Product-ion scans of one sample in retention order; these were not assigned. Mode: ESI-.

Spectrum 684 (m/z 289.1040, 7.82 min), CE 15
++++ [> 60 %]: m/z 96.9586
+++ [25–60 %]: m/z 127.9557, 224.0641, 243.0473
++ [5–25 %]: m/z 79.9560, 124.9226, 131.0886, 205.8905, 263.1124, 272.1632

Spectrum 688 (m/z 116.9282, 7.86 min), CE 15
++++ [> 60 %]: m/z 99.9257
++ [5–25 %]: m/z 69.8886, 101.9248, 101.9288, 116.9294

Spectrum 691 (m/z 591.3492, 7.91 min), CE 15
++++ [> 60 %]: m/z 147.9047, 224.0609, 323.1844, 325.3594, 455.1402, 492.7559
+++ [25–60 %]: m/z 197.9967, 207.8338, 269.0373, 308.8679, 388.9868

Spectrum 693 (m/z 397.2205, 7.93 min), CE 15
++++ [> 60 %]: m/z 397.2189
+++ [25–60 %]: m/z 102.9336, 129.0196
++ [5–25 %]: m/z 75.0103, 85.0283, 95.0154, 104.9282, 157.0169, 280.2021, 295.8847, 302.8749, 305.1528, 309.1826, 338.2880, 350.7709, 370.1104, 378.2296, 390.0939

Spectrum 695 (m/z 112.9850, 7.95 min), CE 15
++++ [> 60 %]: m/z 99.9239
++ [5–25 %]: m/z 53.7301

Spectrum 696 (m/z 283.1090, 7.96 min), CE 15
++++ [> 60 %]: m/z 267.0757, 283.1112
+++ [25–60 %]: m/z 251.0519
++ [5–25 %]: m/z 144.9213, 149.9082, 156.8909, 168.8624, 181.0300, 187.0982, 221.1881, 239.0335, 251.0476, 253.0647, 268.0766, 269.0876

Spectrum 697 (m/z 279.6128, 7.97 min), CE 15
++++ [> 60 %]: m/z 267.0753, 267.0830
+++ [25–60 %]: m/z 96.9594, 159.0437, 173.9009, 191.0828, 214.9147, 268.0844
++ [5–25 %]: m/z 176.9742, 251.0477

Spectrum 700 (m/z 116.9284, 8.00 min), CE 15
++++ [> 60 %]: m/z 99.9253
+++ [25–60 %]: m/z 100.9249
++ [5–25 %]: m/z 101.9222, 116.9294

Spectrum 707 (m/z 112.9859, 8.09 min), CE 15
++++ [> 60 %]: m/z 99.9247
+++ [25–60 %]: m/z 81.9368, 97.9303

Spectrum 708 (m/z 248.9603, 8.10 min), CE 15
++++ [> 60 %]: m/z 184.0004, 222.0680
+++ [25–60 %]: m/z 232.8312

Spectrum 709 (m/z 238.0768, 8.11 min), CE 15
++++ [> 60 %]: m/z 150.9160, 171.1067
+++ [25–60 %]: m/z 211.0395, 219.8604
++ [5–25 %]: m/z 132.9048, 147.9030

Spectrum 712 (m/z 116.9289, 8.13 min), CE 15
++++ [> 60 %]: m/z 99.9253
+++ [25–60 %]: m/z 101.9255, 116.9293
++ [5–25 %]: m/z 100.9257, 102.9277

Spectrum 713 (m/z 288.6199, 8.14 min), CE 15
++++ [> 60 %]: m/z 96.9589, 97.0992
+++ [25–60 %]: m/z 98.9650, 124.0102, 231.1396, 283.8128
++ [5–25 %]: m/z 154.0437, 156.0565, 176.8616, 191.1427, 216.0887, 225.8687, 232.0688

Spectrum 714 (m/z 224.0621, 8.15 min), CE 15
++++ [> 60 %]: m/z 96.9601
+++ [25–60 %]: m/z 97.9594, 100.9321, 143.8970

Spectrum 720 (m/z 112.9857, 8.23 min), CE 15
++++ [> 60 %]: m/z 99.9258
+++ [25–60 %]: m/z 97.9302

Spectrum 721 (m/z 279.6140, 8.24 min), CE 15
++++ [> 60 %]: m/z 96.9601
+++ [25–60 %]: m/z 68.0884, 98.0081, 130.0887, 196.9017, 197.0295, 224.0866, 267.0732

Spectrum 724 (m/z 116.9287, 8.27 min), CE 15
++++ [> 60 %]: m/z 99.9262
+++ [25–60 %]: m/z 100.9272, 116.9276
++ [5–25 %]: m/z 56.9240, 85.9280, 100.0907, 116.9317

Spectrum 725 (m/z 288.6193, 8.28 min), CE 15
++++ [> 60 %]: m/z 96.9597, 150.9147, 163.0433
+++ [25–60 %]: m/z 156.8670, 172.9888, 189.0511, 213.0245, 227.0494

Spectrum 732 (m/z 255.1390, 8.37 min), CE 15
++++ [> 60 %]: m/z 116.9255, 145.9412, 213.8235, 255.1415
+++ [25–60 %]: m/z 150.1004, 195.0505, 205.0575, 220.8693

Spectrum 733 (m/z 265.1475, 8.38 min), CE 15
++++ [> 60 %]: m/z 96.9606, 98.9552
+++ [25–60 %]: m/z 100.9341, 171.8778
++ [5–25 %]: m/z 99.9250, 213.1857

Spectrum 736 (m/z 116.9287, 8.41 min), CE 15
++++ [> 60 %]: m/z 99.9258, 116.9285
++ [5–25 %]: m/z 75.8385, 100.4438

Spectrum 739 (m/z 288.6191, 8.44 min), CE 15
++++ [> 60 %]: m/z 175.8608, 288.6164
+++ [25–60 %]: m/z 99.3489, 100.9345, 232.8281

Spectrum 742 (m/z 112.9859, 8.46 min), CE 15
++++ [> 60 %]: m/z 99.9260
+++ [25–60 %]: m/z 99.9223

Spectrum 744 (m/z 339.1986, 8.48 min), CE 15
++++ [> 60 %]: m/z 183.0109, 339.1964
+++ [25–60 %]: m/z 184.0184, 197.0240
++ [5–25 %]: m/z 138.9103, 150.9517, 166.9939, 170.0084, 178.0263, 198.0256, 211.0442, 231.1758, 271.1690, 295.2285, 295.2346, 315.2508

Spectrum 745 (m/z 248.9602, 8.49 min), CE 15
++++ [> 60 %]: m/z 144.9055, 155.9891, 157.0473
+++ [25–60 %]: m/z 168.9113, 189.0264

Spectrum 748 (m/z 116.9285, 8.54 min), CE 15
++++ [> 60 %]: m/z 99.9259, 116.9286
++ [5–25 %]: m/z 79.8664, 100.1486

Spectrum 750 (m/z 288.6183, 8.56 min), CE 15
++++ [> 60 %]: m/z 88.9266, 96.9599, 97.9831, 124.0086, 138.9117, 151.9956, 186.9942, 224.0728, 236.2582

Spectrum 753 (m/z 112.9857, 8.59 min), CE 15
++++ [> 60 %]: m/z 99.9247
+++ [25–60 %]: m/z 52.8978, 101.8874
++ [5–25 %]: m/z 99.8705

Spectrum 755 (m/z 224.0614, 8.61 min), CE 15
++++ [> 60 %]: m/z 80.2733
+++ [25–60 %]: m/z 73.8347, 96.9605

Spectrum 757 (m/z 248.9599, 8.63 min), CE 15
++++ [> 60 %]: m/z 157.8957, 174.9691, 236.0776
+++ [25–60 %]: m/z 115.9021

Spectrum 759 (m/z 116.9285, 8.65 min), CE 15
++++ [> 60 %]: m/z 99.9260, 116.9298
+++ [25–60 %]: m/z 101.9255
++ [5–25 %]: m/z 98.1227, 110.1033

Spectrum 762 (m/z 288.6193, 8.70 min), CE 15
++++ [> 60 %]: m/z 93.0365, 96.9637, 96.9676
+++ [25–60 %]: m/z 101.9333, 118.9279, 141.1329, 203.8385

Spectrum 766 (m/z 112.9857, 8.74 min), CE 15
++++ [> 60 %]: m/z 99.9260
+++ [25–60 %]: m/z 65.8155, 67.5392, 100.1166
++ [5–25 %]: m/z 100.7521, 108.4754

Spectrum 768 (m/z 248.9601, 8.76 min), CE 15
++++ [> 60 %]: m/z 100.9342, 211.0934, 232.8274
+++ [25–60 %]: m/z 96.9592

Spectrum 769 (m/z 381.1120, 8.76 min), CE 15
++++ [> 60 %]: m/z 308.0778
+++ [25–60 %]: m/z 91.9222, 112.9875, 132.9619, 134.0381, 156.9517, 183.0127, 200.8780, 211.0327, 219.8472, 283.7361, 317.2111, 321.2074, 326.8032, 381.1149
++ [5–25 %]: m/z 167.0326, 339.9513, 368.9164

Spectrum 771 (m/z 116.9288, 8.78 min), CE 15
++++ [> 60 %]: m/z 99.9261
+++ [25–60 %]: m/z 116.9288
++ [5–25 %]: m/z 58.9977, 85.9484

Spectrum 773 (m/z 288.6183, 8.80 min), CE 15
++++ [> 60 %]: m/z 137.8904, 159.8947, 187.9273, 227.8805, 258.0623
+++ [25–60 %]: m/z 145.8995, 161.8905, 177.8620

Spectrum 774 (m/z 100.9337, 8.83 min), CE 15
++++ [> 60 %]: m/z 50.4465, 56.3973

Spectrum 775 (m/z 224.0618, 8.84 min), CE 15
++++ [> 60 %]: m/z 96.9592, 99.9281, 114.9332, 123.0431
+++ [25–60 %]: m/z 208.1797

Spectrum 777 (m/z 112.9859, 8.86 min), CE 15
++++ [> 60 %]: m/z 99.9276
+++ [25–60 %]: m/z 92.0995
++ [5–25 %]: m/z 86.8860, 88.9177, 107.9520

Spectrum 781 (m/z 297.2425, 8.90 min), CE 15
++++ [> 60 %]: m/z 126.0340, 183.0133, 279.2331, 297.2405
+++ [25–60 %]: m/z 94.9440, 152.0494, 194.9889, 223.2032, 227.7803, 251.1249, 272.0560

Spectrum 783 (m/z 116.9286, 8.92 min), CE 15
++++ [> 60 %]: m/z 91.8631, 99.9319, 112.0768, 116.9274
+++ [25–60 %]: m/z 67.9649, 86.9396, 100.0982, 111.0696

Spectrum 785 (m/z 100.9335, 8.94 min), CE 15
++++ [> 60 %]: m/z 91.4764
+++ [25–60 %]: m/z 77.4688

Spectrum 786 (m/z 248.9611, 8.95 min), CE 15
++++ [> 60 %]: m/z 173.9909
+++ [25–60 %]: m/z 106.9266, 119.0826, 160.8673, 178.0526

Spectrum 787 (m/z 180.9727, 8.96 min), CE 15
++++ [> 60 %]: m/z 53.5785
+++ [25–60 %]: m/z 155.8035

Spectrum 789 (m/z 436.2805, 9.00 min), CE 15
++++ [> 60 %]: m/z 239.2368, 436.2741, 436.2829
+++ [25–60 %]: m/z 196.0366, 203.8701
++ [5–25 %]: m/z 85.0791, 98.8709, 110.0949, 180.9951, 210.7826, 221.8090, 241.0559, 267.9513, 302.0060, 303.9592, 308.7550, 311.2666, 331.0829

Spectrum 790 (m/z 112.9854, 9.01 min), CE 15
++++ [> 60 %]: m/z 99.9266
+++ [25–60 %]: m/z 64.8526, 75.9204
++ [5–25 %]: m/z 100.1269, 100.6344

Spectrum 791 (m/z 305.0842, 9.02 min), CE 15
++++ [> 60 %]: m/z 305.0859
+++ [25–60 %]: m/z 99.9252, 100.9276, 235.0775, 290.0914
++ [5–25 %]: m/z 109.0322, 112.9325, 115.9176, 152.8860, 199.8470, 219.0100, 221.1100, 231.1690, 233.1190, 276.0312, 287.0767, 288.0777, 290.0529

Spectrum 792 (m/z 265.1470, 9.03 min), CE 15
++++ [> 60 %]: m/z 96.9596, 265.1432
+++ [25–60 %]: m/z 184.0659
++ [5–25 %]: m/z 97.0540, 106.9228, 109.9373, 164.0359, 227.0128

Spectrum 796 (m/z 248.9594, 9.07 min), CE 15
++++ [> 60 %]: m/z 148.8982, 204.1129, 232.8291

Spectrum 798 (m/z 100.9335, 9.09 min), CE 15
++++ [> 60 %]: m/z 95.0632

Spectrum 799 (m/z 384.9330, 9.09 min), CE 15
++++ [> 60 %]: m/z 96.9611, 116.9274, 172.8625, 183.8543, 204.9038, 273.1484, 299.1830
+++ [25–60 %]: m/z 83.0519, 99.9273, 112.9845, 136.9076, 200.8496, 250.8339, 251.1228, 291.8337, 342.1772

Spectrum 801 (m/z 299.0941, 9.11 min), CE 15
++++ [> 60 %]: m/z 108.0410, 116.9272, 147.1346, 163.0664, 180.9624, 212.0468, 241.2134
+++ [25–60 %]: m/z 54.8929, 56.0680, 155.2007, 183.9450, 195.8158, 197.0860, 199.9273, 229.7780, 254.0972, 288.2965, 299.0964

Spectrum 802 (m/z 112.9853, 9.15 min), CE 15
++++ [> 60 %]: m/z 99.9260
+++ [25–60 %]: m/z 59.1753, 68.3818, 97.9321
++ [5–25 %]: m/z 50.1193

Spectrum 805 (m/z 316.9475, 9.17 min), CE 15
++++ [> 60 %]: m/z 96.9590, 116.9272, 272.7949
+++ [25–60 %]: m/z 128.9291, 140.1359, 199.0504, 207.0657, 213.1274, 277.0464, 306.1111
++ [5–25 %]: m/z 99.9273

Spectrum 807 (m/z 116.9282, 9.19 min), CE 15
++++ [> 60 %]: m/z 99.9252
+++ [25–60 %]: m/z 116.9276
++ [5–25 %]: m/z 52.9200, 62.9184, 75.9878, 85.0615, 100.1230, 101.9601

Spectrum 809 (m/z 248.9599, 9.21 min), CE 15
++++ [> 60 %]: m/z 161.8888, 231.8386

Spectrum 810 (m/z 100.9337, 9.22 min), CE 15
++++ [> 60 %]: m/z 99.9240

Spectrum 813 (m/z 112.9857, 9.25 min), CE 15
++++ [> 60 %]: m/z 57.2597, 57.4430, 100.2980
+++ [25–60 %]: m/z 55.5180, 60.7506, 66.7877, 80.7727, 95.2722, 99.9251
++ [5–25 %]: m/z 58.5685, 60.1828, 68.4584, 69.5491, 76.0775, 85.3902, 91.3184, 91.5886, 95.4259

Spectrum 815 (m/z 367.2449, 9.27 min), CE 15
++++ [> 60 %]: m/z 299.2578, 347.3243, 354.1829
+++ [25–60 %]: m/z 75.9616, 85.9461, 99.9252, 138.9119, 172.1757, 199.8532, 251.2020, 255.0929, 299.1935, 300.8100, 307.1705, 311.1620, 322.1290, 349.0484

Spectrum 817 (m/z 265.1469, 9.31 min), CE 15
++++ [> 60 %]: m/z 265.1454
+++ [25–60 %]: m/z 148.8994, 178.9282, 208.0010
++ [5–25 %]: m/z 97.9041, 99.9251, 118.0284, 136.0397, 154.0602, 159.8911, 178.0482, 206.0822, 223.0492

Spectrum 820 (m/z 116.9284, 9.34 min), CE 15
++++ [> 60 %]: m/z 99.9262, 116.9293
++ [5–25 %]: m/z 100.9263, 106.7678

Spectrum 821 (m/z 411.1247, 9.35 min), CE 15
++++ [> 60 %]: m/z 393.1134
+++ [25–60 %]: m/z 162.9118, 206.9006, 208.8256
++ [5–25 %]: m/z 100.9537, 102.9465, 114.9476, 197.9693, 209.0903, 233.8290, 235.2046, 252.8409, 254.7983, 276.8208, 311.1910, 343.2588, 361.9470, 405.3748

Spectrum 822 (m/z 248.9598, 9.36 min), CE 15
++++ [> 60 %]: m/z 232.8329
+++ [25–60 %]: m/z 194.0314, 206.8152, 210.0801, 222.9957

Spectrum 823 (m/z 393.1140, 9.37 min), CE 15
++++ [> 60 %]: m/z 146.9387, 190.9276
+++ [25–60 %]: m/z 102.9481, 103.9476, 112.9848, 174.0425, 180.8990, 202.9240, 206.8984, 211.1111, 216.8364, 246.3039, 264.1435, 289.2513, 297.7862, 301.7500, 334.7449, 365.1357

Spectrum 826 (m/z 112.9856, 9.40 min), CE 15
++++ [> 60 %]: m/z 51.0936, 99.9251
+++ [25–60 %]: m/z 76.9822, 97.9300, 100.6399

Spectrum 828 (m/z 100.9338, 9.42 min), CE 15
++++ [> 60 %]: m/z 60.3185, 94.7760, 100.9321

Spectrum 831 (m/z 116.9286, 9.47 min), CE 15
++++ [> 60 %]: m/z 99.9250
+++ [25–60 %]: m/z 59.9097, 116.9282
++ [5–25 %]: m/z 63.0486, 79.9968, 87.8631, 95.8887, 104.0480

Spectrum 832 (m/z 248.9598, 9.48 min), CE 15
++++ [> 60 %]: m/z 121.2305, 176.7524
+++ [25–60 %]: m/z 51.1835, 131.9537, 176.0235, 212.1453

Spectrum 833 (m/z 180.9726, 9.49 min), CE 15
++++ [> 60 %]: m/z 165.9845
+++ [25–60 %]: m/z 119.0490

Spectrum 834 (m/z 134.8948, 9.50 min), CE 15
++++ [> 60 %]: m/z 100.1997, 134.8937

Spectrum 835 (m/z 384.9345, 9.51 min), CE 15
++++ [> 60 %]: m/z 99.9259, 112.9847, 206.8942, 298.7892
+++ [25–60 %]: m/z 136.9083, 138.9106, 160.0920, 191.9190, 258.2191, 271.8876, 272.7843, 272.7906, 285.8314, 316.8163, 339.1992
++ [5–25 %]: m/z 124.9711, 206.8515, 274.7854

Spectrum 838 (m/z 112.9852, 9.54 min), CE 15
++++ [> 60 %]: m/z 99.9256
++ [5–25 %]: m/z 98.1281

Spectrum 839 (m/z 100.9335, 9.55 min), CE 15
++++ [> 60 %]: m/z 50.8361, 100.9318

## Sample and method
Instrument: Waters SYNAPT G2-S
